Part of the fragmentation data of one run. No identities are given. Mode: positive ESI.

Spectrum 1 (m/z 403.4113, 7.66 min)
171.1389 999
172.1372 198
172.0347 129
87.8721 104
137.0970 93
113.9491 82
347.3167 82
393.2010 79
368.2840 77
101.0599 71
339.2132 68
217.8772 66
138.8570 55
143.0622 46
346.2272 38
173.1458 34
293.7254 34

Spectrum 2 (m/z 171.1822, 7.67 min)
111.1142 999
146.0095 975
157.0925 877
169.0489 853
113.9427 707
154.9698 634

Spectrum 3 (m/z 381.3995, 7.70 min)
348.2175 999
356.3596 890
169.2063 854
312.9879 854
175.9135 745
340.2026 745
183.0228 672
268.9645 654
270.8312 654
363.2595 654
117.0776 636
311.2172 563
262.2644 527
379.2820 527
261.0605 490
366.2429 472
378.6621 400
379.4331 400
268.2698 363

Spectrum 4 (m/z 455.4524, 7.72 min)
225.0726 999
413.2617 817
244.1457 795
253.0274 795
453.2334 704
453.3098 704
438.3730 681
431.2568 658
398.2629 636
418.1426 636

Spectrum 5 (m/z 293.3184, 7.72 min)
160.1330 999
158.0213 205
161.1408 205
273.2139 178
140.1074 170
215.0631 158
193.1134 154
254.1587 142
291.1928 142
226.9603 126
102.0865 91
201.1342 83
160.2025 59
137.0244 47

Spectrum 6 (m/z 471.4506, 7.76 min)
469.3936 999
281.0386 802
454.3830 661
228.1163 647
294.1550 633
303.1994 619
406.3299 619
429.0949 619
289.1493 591
296.8986 591
332.9566 591
468.3552 577
336.7545 563
217.0202 549
242.7273 549
381.8525 521
423.8062 506
332.8295 478
354.2110 464
469.3467 464
359.8774 450
175.1282 422

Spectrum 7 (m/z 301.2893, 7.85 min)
258.2524 999
145.1351 566
257.2541 443
140.1163 422
231.0858 422
240.2405 422
109.0990 412
292.9644 402
78.0896 350
274.2541 340
183.1600 330
220.9094 330
214.0486 319
299.1548 319
200.9506 299
166.0579 206

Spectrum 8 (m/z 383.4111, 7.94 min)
338.3398 999
381.3008 789
298.8937 644
313.8594 618
339.3482 618
378.1399 618
215.7818 592
266.7046 592
97.0750 578
324.9047 526
182.8023 500
325.0195 500
239.2426 486
299.1449 460
365.2233 460
381.3779 460
341.1284 447
292.8661 407
259.1063 394
297.1006 394
381.2147 394
80.0199 355

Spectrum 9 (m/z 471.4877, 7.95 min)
469.3795 999
270.9683 756
314.2650 714
411.2459 714
468.8070 599
433.2720 585
265.9544 571
469.3064 571
244.7713 557
395.7376 514
453.3651 514
407.3168 442
147.1174 342
397.8503 342
469.1776 300

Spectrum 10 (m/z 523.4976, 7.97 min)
521.3382 999
418.9734 779
453.2252 750
500.3197 734
267.1174 676
514.9985 646
165.9223 632
319.2052 617
485.1516 573
270.3142 529
502.3558 529
439.0527 514
445.3084 514
487.2752 485
487.3104 485
487.3543 426
199.0907 382
320.8677 353
478.7124 353
450.3237 338
269.8138 323
517.2317 308

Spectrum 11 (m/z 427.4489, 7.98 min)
383.0468 999
255.8940 944
141.1051 722
185.8904 703
425.3386 703
111.1140 666
139.0069 666
401.3263 648
410.3264 648
389.2171 611
296.0930 592
375.2664 555
425.2764 537
288.1449 518
385.2543 481
409.3595 481
403.3386 463
421.7518 444

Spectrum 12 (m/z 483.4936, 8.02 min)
481.2577 999
481.8053 850
452.8276 734
456.0600 552
119.0910 542
267.2609 531
135.0843 510
227.1326 500
453.2977 500
97.1045 489
178.1165 468
480.5041 457
171.0937 446
239.2354 446
184.8935 436
307.7699 436
163.0132 425
163.8273 425
392.9797 414
467.3708 414
480.3340 414
481.3148 414

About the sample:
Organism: Homo sapiens
Instrument: maXis
Study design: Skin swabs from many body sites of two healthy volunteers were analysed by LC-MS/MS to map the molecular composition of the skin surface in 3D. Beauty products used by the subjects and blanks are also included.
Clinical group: healthy
Extract: ethanol-water (1:1)
Method: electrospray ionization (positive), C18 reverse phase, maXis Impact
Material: skin swab
Title: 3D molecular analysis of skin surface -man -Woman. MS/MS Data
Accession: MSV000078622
